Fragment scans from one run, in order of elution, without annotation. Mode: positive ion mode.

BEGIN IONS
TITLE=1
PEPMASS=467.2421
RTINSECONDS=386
105.0332 45
106.0348 9
109.0675 12
117.0658 9
135.1126 11
141.1077 10
145.1209 15
163.1277 15
165.1195 9
177.0893 100
178.0916 23
245.1167 10
253.1164 11
255.1543 9
280.1517 11
323.1905 11
345.2253 16
349.1618 52
350.1642 14
385.1865 9
385.2912 77
386.2961 19
387.2994 18
389.3141 11
451.2654 11
461.2160 9
464.3068 24
465.3096 16
END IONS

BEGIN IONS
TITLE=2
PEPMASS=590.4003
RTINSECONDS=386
91.0539 11
105.0685 12
109.0965 11
121.0630 17
124.0793 11
133.0857 29
135.1126 11
147.0736 12
159.1209 10
167.0796 12
177.0819 12
221.1382 31
225.0226 10
253.1400 15
261.1822 10
277.1370 12
283.1768 11
291.2261 34
297.2690 10
317.1961 10
337.1006 16
353.3240 10
377.1927 12
485.3794 10
509.9487 10
573.3981 100
574.4017 27
575.4072 15
END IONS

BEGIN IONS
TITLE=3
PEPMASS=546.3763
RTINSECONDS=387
92.0564 5
121.0626 9
133.0847 13
139.0488 6
147.0768 8
152.1561 6
177.1084 26
189.1641 6
201.1077 8
221.1377 10
247.2008 8
253.1396 7
291.2303 10
292.2354 7
315.1808 8
335.2586 13
336.2603 6
337.1043 7
359.2052 9
365.1370 6
403.2347 26
405.2325 7
467.3545 7
511.3667 6
513.3397 7
529.3728 100
530.3731 40
531.3745 9
END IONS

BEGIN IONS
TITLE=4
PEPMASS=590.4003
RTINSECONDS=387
91.0527 10
106.0735 9
119.0834 11
122.0068 8
133.0831 11
135.0791 8
163.1100 24
165.0966 8
174.9860 8
177.1110 8
195.1332 9
209.1238 9
222.1391 9
229.1241 8
249.1436 9
265.2497 8
291.2285 17
337.1013 11
353.1971 9
447.2509 8
449.2719 9
485.3337 11
531.3923 9
549.3093 8
565.3534 8
573.3995 100
574.3956 14
575.4031 8
END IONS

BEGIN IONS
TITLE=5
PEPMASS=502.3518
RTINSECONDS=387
117.0637 5
118.0769 5
125.9310 5
127.1476 5
131.0806 6
132.0909 6
133.0837 14
147.0797 8
154.0601 7
177.1081 14
181.0872 6
195.0888 6
217.1419 5
247.2029 7
248.1749 6
263.1653 5
265.1572 5
291.2350 8
292.2337 12
317.2458 6
335.2615 11
336.2603 7
359.2036 60
360.2153 11
365.1382 6
485.3469 100
486.3484 29
487.3485 8
END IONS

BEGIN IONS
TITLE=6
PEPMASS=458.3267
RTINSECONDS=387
101.0562 15
121.0613 11
127.1431 7
139.1145 8
147.1123 13
149.0947 13
165.0910 20
177.1051 17
195.1221 8
201.1111 19
209.1155 9
225.0674 8
253.1418 10
254.0917 9
275.2834 8
291.2269 15
308.1090 8
313.2377 17
315.1779 100
316.1808 27
321.1779 8
332.2205 8
351.6929 7
363.3073 12
371.2178 9
441.3176 95
442.3214 21
456.4082 9
END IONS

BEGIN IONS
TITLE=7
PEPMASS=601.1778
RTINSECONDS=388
99.0636 18
105.0329 62
106.0353 18
109.1029 21
163.0758 32
177.0898 18
177.1124 26
210.1130 24
226.1755 25
233.0787 25
251.0455 40
261.1074 48
271.1462 27
279.2314 21
291.2125 22
297.0842 20
297.2418 18
342.7649 20
349.1218 31
365.1333 100
366.1380 32
367.2487 19
387.2968 22
503.3039 36
527.3716 19
583.4437 26
594.4127 26
597.3660 25
END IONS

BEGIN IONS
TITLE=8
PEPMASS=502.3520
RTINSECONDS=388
120.0554 5
125.0913 5
133.0841 19
135.1174 6
145.0650 7
166.8820 6
171.1145 6
177.1124 11
199.1699 6
209.1134 11
235.1033 6
247.2036 9
247.2269 7
261.1139 9
262.1215 6
266.1832 6
274.1434 7
274.2224 6
291.2312 9
339.1708 7
352.1518 7
359.2053 57
360.2064 9
369.7486 6
407.3388 9
424.3631 6
485.3453 100
486.3478 34
END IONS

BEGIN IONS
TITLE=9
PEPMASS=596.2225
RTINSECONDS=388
102.0661 3
105.0331 24
149.0588 37
150.0629 6
154.1318 3
161.0927 3
163.0741 100
164.0769 10
165.1656 3
167.1338 4
177.0895 5
177.1094 3
193.0842 18
211.0651 3
221.1158 13
231.1177 3
243.1611 3
297.2379 6
319.2188 3
322.6763 3
335.2471 3
341.0992 32
342.1010 14
355.2365 3
369.1307 4
399.1411 10
413.1527 4
594.3615 4
END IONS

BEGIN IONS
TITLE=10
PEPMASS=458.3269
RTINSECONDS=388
121.0630 7
133.0829 19
149.0575 6
165.0926 10
177.0951 7
187.0945 9
192.8764 7
201.1093 21
202.1138 6
209.1152 9
218.0864 6
227.1247 8
253.1401 6
253.1894 6
271.1535 12
277.2266 8
291.2278 12
309.0900 6
313.2310 12
314.2411 6
315.1779 100
316.1807 15
329.1637 7
330.0897 7
441.3199 69
442.3234 9
443.3262 9
455.2743 9
END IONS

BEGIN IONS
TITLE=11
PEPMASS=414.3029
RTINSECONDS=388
93.0683 6
105.0289 4
121.0670 7
125.1313 5
131.0806 4
133.0834 11
163.0716 14
164.0789 5
165.0897 7
167.0952 5
177.0838 5
183.1183 5
187.1488 5
209.1200 7
214.1582 5
227.1165 5
247.2050 7
248.1437 5
252.1560 5
265.1462 4
271.1536 100
272.1562 9
293.1326 5
298.1611 6
311.1739 5
328.6716 5
397.2917 17
399.2945 4
END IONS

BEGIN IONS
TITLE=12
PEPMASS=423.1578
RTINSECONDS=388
109.0613 22
111.0762 21
170.2090 26
171.1336 20
177.0884 100
178.0926 23
183.1290 22
186.1167 21
205.1512 20
227.1063 22
232.1253 22
235.1643 21
239.1447 23
257.1656 23
279.2279 32
301.1001 20
303.2117 20
303.7069 24
310.0911 22
312.1397 21
318.1744 20
326.1104 22
328.1492 21
346.2151 20
366.9935 22
386.2997 21
420.2784 79
421.3331 28
END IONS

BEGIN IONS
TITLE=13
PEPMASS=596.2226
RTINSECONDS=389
105.0319 30
106.0349 5
149.0242 3
149.0587 55
150.0624 8
163.0739 100
164.0782 9
177.1082 3
193.0845 32
194.0856 5
195.1111 2
211.1012 2
221.1161 20
222.1248 4
239.1259 2
252.1465 2
260.0334 2
261.1021 2
291.1989 2
337.1164 2
341.0990 38
342.1045 6
369.1292 7
370.1344 2
399.1409 8
413.1579 2
414.1816 2
579.2207 3
END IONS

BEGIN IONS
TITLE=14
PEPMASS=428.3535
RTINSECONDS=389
91.0539 32
131.1011 30
159.1179 31
164.1095 37
164.9919 30
177.1149 37
185.1362 39
193.1941 30
199.1250 31
227.0973 32
227.1302 32
233.0713 55
242.1979 37
261.1021 32
267.2644 30
271.0873 30
277.2166 32
296.1835 32
317.0724 30
337.2220 44
349.1548 32
369.2958 100
371.1758 35
377.2679 31
393.2661 31
408.2711 31
411.3541 66
426.3023 37
END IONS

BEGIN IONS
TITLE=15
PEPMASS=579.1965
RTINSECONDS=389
105.0317 54
128.0684 7
133.0982 8
149.0587 84
150.0595 24
163.0742 100
164.0776 25
179.1501 7
193.0847 62
199.1342 9
210.1200 8
212.1438 7
221.1160 9
243.1549 7
267.1539 14
281.1348 7
338.1096 9
341.0976 18
342.7611 7
365.1378 14
369.1371 10
381.2132 7
399.1449 25
451.7482 7
472.2721 8
525.2415 15
541.2963 8
576.4260 10
END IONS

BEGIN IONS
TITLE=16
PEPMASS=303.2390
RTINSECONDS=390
91.0558 7
95.0842 13
97.0991 8
109.1016 11
111.1167 12
113.0565 7
116.0677 6
127.1485 9
128.1517 5
131.1046 6
135.1151 5
142.1773 6
153.1251 6
167.0387 6
189.1150 7
193.1927 7
194.2013 6
203.1741 6
211.2032 66
212.2074 12
229.2143 27
234.2292 8
245.0964 7
247.2256 7
270.2467 8
285.2392 100
286.2429 37
301.1408 12
END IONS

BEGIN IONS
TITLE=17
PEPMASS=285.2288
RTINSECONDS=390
93.0664 27
95.0859 28
97.0672 27
97.0966 24
99.0418 25
105.0359 20
111.0825 27
111.1154 41
117.0917 25
121.0639 22
121.0989 22
123.1151 25
125.1424 26
127.1425 23
139.1108 26
147.1148 20
161.1356 30
163.1464 46
195.1389 22
197.0515 22
205.0971 22
211.2015 43
222.1155 25
229.2150 38
235.2130 27
247.2267 24
270.0441 22
283.1515 100
END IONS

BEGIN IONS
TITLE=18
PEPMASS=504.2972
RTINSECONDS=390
102.0701 5
105.0312 7
109.1008 4
124.0838 5
130.0651 4
133.0857 5
134.0840 5
146.0917 5
183.0617 8
204.0933 6
209.1094 6
213.2202 6
265.1667 12
305.2924 5
327.2113 6
356.2565 5
359.2031 5
407.3342 100
408.3407 35
409.3374 6
416.3248 5
424.3591 32
425.3670 11
426.3737 7
485.3440 13
486.3579 6
497.3093 5
498.8515 7
END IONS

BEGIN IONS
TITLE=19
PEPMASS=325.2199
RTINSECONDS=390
95.0505 45
96.9575 45
105.0685 43
116.9626 47
140.9850 43
151.1116 51
152.0573 55
155.0142 47
157.1154 53
165.0251 49
189.1232 43
196.0147 45
211.1286 45
217.0308 51
219.0387 47
227.0494 43
240.8415 49
250.2527 47
253.1387 47
270.2401 43
283.1435 51
285.1308 47
285.2766 100
292.1972 43
303.1872 43
305.2553 66
322.7263 51
323.2533 74
END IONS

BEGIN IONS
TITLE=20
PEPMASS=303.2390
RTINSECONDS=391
95.0843 14
97.1001 13
109.1017 17
111.1181 6
113.0589 11
113.0926 6
113.1307 6
123.1158 20
125.1319 7
127.1499 6
135.1174 6
137.1295 13
151.1450 9
163.0720 6
173.1369 6
191.1408 7
193.1939 11
207.1408 6
209.1515 6
211.2043 57
212.2095 7
229.2158 17
243.1022 6
247.2277 10
265.1494 6
265.2563 6
285.2402 100
286.2437 31
END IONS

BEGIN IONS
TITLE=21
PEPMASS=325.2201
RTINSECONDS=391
103.0788 44
105.0706 36
141.1078 36
153.9886 41
163.1507 33
169.0205 31
181.1542 44
199.0234 43
208.9704 33
217.0380 30
219.0344 30
246.2306 33
255.1450 31
269.2214 31
281.0965 31
283.1602 34
284.2452 36
285.2797 66
293.2346 66
299.1231 57
300.1314 31
302.1636 38
303.1701 33
307.1812 34
322.2372 43
323.1300 31
323.1782 34
323.2538 100
END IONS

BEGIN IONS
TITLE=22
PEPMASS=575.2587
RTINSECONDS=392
105.0322 53
128.1179 20
142.9358 54
149.0570 31
149.0963 19
151.0154 20
163.0746 100
166.0867 26
193.0822 28
231.1368 19
232.1343 19
243.1145 31
261.1077 42
265.1395 28
266.1669 18
274.1203 21
277.1007 19
283.1033 20
290.2327 22
311.1772 23
319.2106 29
321.2350 27
337.1004 50
365.1333 65
452.1158 22
471.3288 39
494.2993 23
495.3131 27
END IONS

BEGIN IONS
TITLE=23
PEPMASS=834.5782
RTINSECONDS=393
104.1027 21
133.0887 28
159.0852 27
184.0772 26
211.0650 22
221.1517 20
265.2886 29
271.2679 22
297.1423 21
309.1764 20
331.1089 23
351.0482 21
353.2083 26
379.1972 21
381.2700 23
389.2358 22
391.9194 21
445.3437 25
453.2198 26
472.3411 21
524.3624 22
596.3555 25
617.7661 21
667.5067 24
817.5829 100
817.6971 24
818.5839 75
832.5546 39
END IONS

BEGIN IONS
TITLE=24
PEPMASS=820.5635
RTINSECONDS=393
113.0588 59
135.1012 85
161.1128 62
177.1086 100
181.0926 67
184.0706 62
191.1105 69
191.1463 69
227.1272 59
228.1433 64
255.0560 64
297.1012 62
309.1806 62
312.1143 67
353.2120 67
385.2179 59
460.3370 56
501.3074 56
503.2724 67
508.3295 59
588.7669 67
609.3597 62
661.2701 67
664.1926 64
768.3335 59
805.5873 82
817.5016 64
818.6564 95
END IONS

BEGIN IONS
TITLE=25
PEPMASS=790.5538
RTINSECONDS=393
129.0806 16
133.0848 25
157.1203 17
161.1093 24
177.1146 23
191.1380 16
221.1386 24
231.1358 17
239.1536 15
258.1612 17
265.1617 22
275.0922 16
315.2800 17
323.1728 15
337.1035 23
337.1323 21
339.7494 17
346.2556 19
349.8721 16
365.1379 29
431.2773 18
477.2320 16
581.3180 17
620.3829 17
724.3488 17
773.5551 100
774.5587 51
775.5587 29
END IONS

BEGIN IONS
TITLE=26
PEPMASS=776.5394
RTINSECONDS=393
109.0613 27
132.0817 28
133.0816 48
149.1327 29
177.1118 26
183.2177 27
233.0834 29
256.9296 26
271.2542 28
301.2715 27
309.1908 28
353.1914 29
353.2184 45
365.1420 27
397.2153 27
433.2222 28
461.2975 34
469.2394 31
481.3408 29
556.2837 27
614.2478 30
635.2476 27
715.3234 27
759.5430 100
760.5430 59
773.4632 46
773.5577 74
774.5718 38
END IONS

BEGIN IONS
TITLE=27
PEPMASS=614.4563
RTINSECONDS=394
128.9835 14
133.0840 64
155.0983 14
177.0908 14
199.1445 18
253.1577 14
262.1343 19
265.1623 33
271.2564 19
276.0856 17
293.1120 14
309.1924 23
319.2229 14
321.2492 24
337.1042 49
353.2681 17
364.2107 15
379.3289 14
415.2516 53
416.2516 17
553.4274 23
574.6932 14
593.4266 15
595.2273 16
595.4345 20
597.4541 100
598.4620 42
612.8862 21
END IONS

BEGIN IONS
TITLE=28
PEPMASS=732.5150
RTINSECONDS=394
133.0866 43
143.0843 13
149.0599 13
156.0754 14
163.0718 20
177.1133 33
221.1420 22
233.0530 15
257.2471 27
265.1649 24
271.2607 36
318.6745 14
350.1920 14
353.2195 37
365.1355 17
378.7057 14
380.2355 15
397.2368 19
417.2785 14
487.3264 14
547.3292 17
549.3047 18
634.3309 15
715.5141 100
716.5283 31
729.3417 29
729.5449 25
730.5738 17
END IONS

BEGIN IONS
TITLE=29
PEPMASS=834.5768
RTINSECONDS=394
99.0774 52
133.0859 91
149.1279 50
173.1133 50
177.0961 52
191.1463 55
201.1613 55
205.0373 55
253.1988 57
269.1397 86
293.2142 61
299.0852 50
366.1459 55
377.2523 57
428.1539 64
429.1640 52
439.3308 64
465.2299 52
474.3481 57
635.3879 52
685.1010 57
712.4973 52
722.8940 55
815.5666 55
817.5967 100
818.5659 84
831.4589 77
832.5279 64
END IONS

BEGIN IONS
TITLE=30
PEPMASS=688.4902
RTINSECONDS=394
82.9703 14
109.0592 16
133.0856 30
133.1142 14
149.0915 13
163.0704 19
169.1187 13
188.1047 14
221.1339 21
227.1302 14
227.1931 14
257.2498 23
258.2539 14
261.1099 14
265.1640 26
291.2294 14
309.1849 20
315.2856 22
337.1039 14
397.2391 17
399.2361 17
503.3061 39
569.2015 16
671.4879 100
672.4902 43
673.4911 20
685.5098 30
686.5141 17
END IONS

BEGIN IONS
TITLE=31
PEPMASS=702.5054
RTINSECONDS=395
105.0335 21
133.0841 14
141.1125 10
161.1135 15
163.0736 52
164.0767 9
172.0503 10
177.1091 16
221.1375 13
231.1539 12
265.1684 9
271.2600 16
273.1633 10
305.2367 10
317.2104 12
337.1055 14
343.1518 21
344.1558 10
365.1320 69
379.1624 9
381.2574 14
404.6956 10
452.2342 10
503.3091 15
504.3170 10
685.5085 100
686.5145 40
687.5219 12
END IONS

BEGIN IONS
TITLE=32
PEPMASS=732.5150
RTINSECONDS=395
97.1005 34
107.0834 70
111.0406 32
160.1201 32
161.1305 30
177.1096 47
203.1400 33
219.1181 36
222.0591 32
249.0872 33
337.1087 38
344.2239 34
363.2135 40
365.1385 53
370.3144 33
389.2370 81
390.2485 41
391.2585 32
455.2368 36
474.8462 34
513.2452 34
618.3691 37
698.4614 32
715.5231 100
716.5181 68
717.4254 32
719.5037 33
729.5210 44
END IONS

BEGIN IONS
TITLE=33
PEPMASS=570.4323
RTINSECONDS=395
133.0821 16
174.0720 9
177.1094 28
180.0827 11
207.0521 10
221.1387 12
228.1020 10
261.1085 16
265.1692 28
272.0374 10
283.1653 13
309.1911 14
317.6922 9
339.1963 10
353.2090 10
371.2223 28
398.2303 10
409.2318 9
409.3242 10
450.8696 11
465.3829 10
472.3105 10
481.2955 15
527.9880 10
536.9846 10
553.4286 100
554.4352 26
555.4240 12
END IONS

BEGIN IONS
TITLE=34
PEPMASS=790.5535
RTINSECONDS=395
123.1191 30
144.0872 33
151.9894 29
169.1264 38
177.0884 34
177.1129 29
184.0691 29
221.1340 44
266.1539 30
272.9924 38
309.2044 31
315.1564 30
359.3250 29
366.1381 46
398.2184 30
401.2274 45
430.9286 33
444.2542 29
459.2798 50
469.3256 31
480.3425 29
493.3622 29
538.0632 35
582.5842 31
755.4757 30
773.5661 100
774.5593 53
775.5704 55
END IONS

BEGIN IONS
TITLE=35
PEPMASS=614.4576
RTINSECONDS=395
100.9903 16
105.0685 15
133.0870 36
149.0614 18
173.1537 18
199.1249 20
256.0858 16
265.1612 18
286.2666 16
337.0994 46
337.2913 18
397.2470 15
399.3587 26
400.3607 19
401.2115 16
412.2497 16
415.2535 28
488.7187 17
516.3352 15
517.3680 42
518.3678 31
523.3522 15
561.3878 19
590.3842 16
597.4518 100
598.4604 23
599.4572 35
609.3204 17
END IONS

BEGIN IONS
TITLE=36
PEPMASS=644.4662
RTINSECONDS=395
105.0308 7
123.0428 7
133.0843 28
149.0588 14
169.1926 9
177.1099 39
199.1241 7
219.1233 7
221.1371 6
223.1507 7
257.2461 25
258.2531 8
265.1610 8
301.1614 12
301.2703 19
302.1681 11
302.2745 12
309.1877 11
316.2926 6
337.0965 10
365.1288 17
445.3629 7
459.2778 24
539.4120 7
627.4655 100
628.4709 36
629.4752 12
641.4846 17
END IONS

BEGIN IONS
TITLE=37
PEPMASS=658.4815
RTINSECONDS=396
105.0313 10
131.0691 10
133.0848 22
163.0760 16
177.1094 23
189.0410 12
240.1076 11
315.2859 11
337.1102 13
343.1492 11
381.2638 11
382.2635 16
397.2239 15
415.2396 11
441.2593 14
459.2744 31
543.3912 12
561.3965 34
562.3986 20
598.4633 11
618.2305 12
641.4786 100
642.4836 54
643.4895 13
655.4071 13
655.8923 11
656.4117 12
656.5148 11
END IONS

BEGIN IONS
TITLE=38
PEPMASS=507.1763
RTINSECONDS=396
102.0669 19
105.0318 100
106.0361 57
119.0846 17
127.1453 24
133.0862 44
149.0914 18
155.0952 19
163.0740 88
163.1151 20
164.0771 17
171.1101 18
177.1102 65
188.1073 18
197.0096 18
199.1224 19
221.1325 33
227.0612 20
265.1666 19
271.2561 25
320.0956 18
327.1954 39
340.7248 19
362.2554 20
384.2390 19
406.2456 32
406.7535 23
504.4281 18
END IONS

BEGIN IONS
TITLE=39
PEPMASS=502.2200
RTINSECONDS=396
91.0520 4
97.1024 4
105.0317 36
106.0354 6
133.0867 4
163.0735 100
164.0757 33
177.0884 44
200.1277 4
221.1364 8
222.0502 4
233.1532 4
240.1137 4
243.1517 4
267.1115 4
301.2207 4
321.1779 4
332.1552 5
348.1523 4
353.2129 5
363.1800 27
364.1853 9
401.2293 4
406.2481 4
473.2964 4
474.6945 4
483.3362 4
500.2306 6
END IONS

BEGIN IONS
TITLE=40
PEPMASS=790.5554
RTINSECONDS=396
117.0722 37
133.0832 34
163.0719 33
183.1127 30
193.0475 37
205.1568 36
214.1174 30
221.1405 59
247.2080 32
265.1607 33
267.1602 34
269.1364 30
269.1723 33
333.2987 32
336.2222 32
381.2723 33
382.2696 32
427.1481 42
478.3314 30
482.9166 30
509.3993 41
550.2562 34
552.5899 32
591.3456 30
610.2972 41
773.5618 100
774.5585 53
775.5031 41
END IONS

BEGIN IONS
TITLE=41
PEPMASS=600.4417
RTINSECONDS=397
117.0478 6
133.0368 16
134.0400 7
149.0069 7
169.1323 10
177.0467 41
221.0589 9
239.0624 8
257.1531 17
261.0153 7
265.0668 11
272.0390 5
301.1674 18
309.0774 12
328.0837 9
345.1702 7
359.1747 5
365.0021 14
415.1011 20
416.1080 9
517.1830 22
518.1877 11
583.2308 100
584.2374 43
585.2361 8
587.2018 6
597.2360 13
598.2458 8
END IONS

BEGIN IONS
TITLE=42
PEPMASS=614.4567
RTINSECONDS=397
115.0671 8
117.0451 13
133.0372 19
149.0045 12
174.0888 7
177.0456 30
221.0610 14
231.1153 7
261.0214 8
265.0666 11
271.1634 16
309.0793 11
336.9837 22
371.0952 11
377.1762 10
381.1234 10
397.0929 9
415.1029 32
447.1000 8
499.1777 12
517.1811 18
518.1949 9
539.2374 8
577.0933 9
581.1561 10
597.2434 100
598.2443 71
599.2510 19
END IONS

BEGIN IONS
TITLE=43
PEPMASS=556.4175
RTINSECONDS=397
133.0370 14
163.0160 12
177.0491 13
178.0541 6
201.0374 14
213.1439 9
221.0069 6
221.0595 9
257.1524 17
258.1561 6
265.0677 10
273.0718 8
283.0712 8
301.1625 18
302.1633 9
310.0805 6
315.1836 6
327.0810 7
328.0735 7
371.0953 24
401.0710 10
448.0788 5
451.1993 6
481.1534 6
495.2194 7
539.2226 100
540.2243 39
541.2259 13
END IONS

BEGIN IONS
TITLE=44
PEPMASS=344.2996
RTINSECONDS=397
95.0496 5
102.0538 4
104.9951 39
105.9967 7
106.0472 47
111.0032 4
112.9742 4
123.0714 5
138.0869 4
141.0765 5
143.0310 4
147.0600 5
163.0150 100
164.0188 11
185.0649 4
195.9450 5
219.1378 4
237.1320 7
260.0435 6
267.1076 5
274.0854 4
283.1572 8
284.1609 6
312.1497 7
325.0977 5
326.1924 8
341.9405 5
342.1447 7
END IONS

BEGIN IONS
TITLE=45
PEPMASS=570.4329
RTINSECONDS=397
133.0367 24
155.0556 4
177.0243 5
177.0482 11
178.0283 6
221.0536 19
222.0217 4
227.1546 5
230.9237 4
255.0638 5
271.1635 5
272.1726 5
309.0781 8
315.1783 11
319.0013 4
327.0844 5
371.0947 23
372.0941 5
403.0299 4
429.0941 5
509.2328 5
533.1295 4
553.2331 100
554.2376 22
555.2332 9
557.2350 5
568.0835 17
568.5852 16
END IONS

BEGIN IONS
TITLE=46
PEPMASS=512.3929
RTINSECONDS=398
133.0378 16
169.1339 3
177.0485 12
195.0584 2
213.1454 3
221.0578 10
222.0572 4
239.0644 6
257.1518 15
258.1571 3
265.0692 4
283.0777 6
295.1249 3
301.1660 11
303.1731 2
309.0773 4
327.0840 20
328.0862 3
353.0919 3
365.1555 3
406.0983 5
451.1980 2
495.2112 100
496.2141 29
497.2153 5
509.1611 2
509.2172 3
510.2327 5
END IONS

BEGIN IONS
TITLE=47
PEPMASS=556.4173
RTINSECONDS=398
111.0031 12
119.0425 13
133.0366 31
177.0485 30
201.0381 26
213.1379 15
221.0549 11
257.1564 10
273.0643 12
301.1678 22
309.0806 13
327.0932 11
371.0933 21
372.0966 11
377.0064 10
428.0816 11
435.1558 10
448.0699 13
499.1512 8
507.1886 9
522.1711 9
537.1485 15
538.0934 9
539.2211 100
540.2287 27
541.2267 21
554.2251 11
554.2611 16
END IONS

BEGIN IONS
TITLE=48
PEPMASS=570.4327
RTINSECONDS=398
109.0682 6
111.0053 7
133.0381 31
149.0070 5
177.0485 11
201.0421 5
221.0556 20
224.0761 6
232.9915 6
242.0499 5
249.0740 5
265.0699 5
271.1626 10
277.0751 6
283.0712 8
315.1774 7
353.0878 11
371.0932 39
372.0990 6
393.1507 5
462.0432 6
478.1703 5
485.4525 5
553.2311 100
554.2320 35
555.2352 11
568.1720 5
568.5748 12
END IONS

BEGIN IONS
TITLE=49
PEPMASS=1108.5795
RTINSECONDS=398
101.0234 17
111.0019 45
129.0080 19
183.0325 13
201.0382 100
202.0407 27
208.9364 8
255.0648 35
258.9996 9
273.0693 40
274.0756 19
383.0659 11
401.0720 66
402.0796 9
455.0963 10
473.1050 10
641.0836 17
642.0967 8
673.1439 14
695.1084 15
841.1187 16
864.4158 9
895.1334 17
1041.1722 10
1073.2068 21
1074.2168 9
1091.2072 11
1092.2125 10
END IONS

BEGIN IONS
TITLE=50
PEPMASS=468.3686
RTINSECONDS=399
125.1312 3
127.1457 3
133.0848 36
134.0868 6
169.1932 4
177.1100 28
178.1148 4
195.1210 3
213.2218 8
221.1352 8
239.1463 3
243.1493 5
257.2446 16
265.1633 5
283.1743 24
284.1758 6
301.2710 16
319.2878 3
362.2171 7
363.3133 3
370.7357 3
451.3604 100
452.3645 36
453.3684 8
454.3757 4
462.3292 3
465.3773 4
466.3885 3
END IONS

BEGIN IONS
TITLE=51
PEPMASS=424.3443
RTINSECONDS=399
107.0812 2
111.0719 2
133.0850 25
134.0854 3
151.0944 4
169.1943 4
177.1090 15
195.1172 3
199.1187 2
213.2201 6
221.1349 5
239.1465 32
240.1505 3
257.2444 10
258.2499 3
296.1764 2
301.2714 8
302.2697 5
318.6984 2
321.2369 2
363.3139 2
365.1366 2
372.2257 2
383.2014 3
402.0320 3
407.3351 100
408.3369 25
409.3408 4
END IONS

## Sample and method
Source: Homo sapiens
Mass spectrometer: maXis
Sample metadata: material: skin swab
Project: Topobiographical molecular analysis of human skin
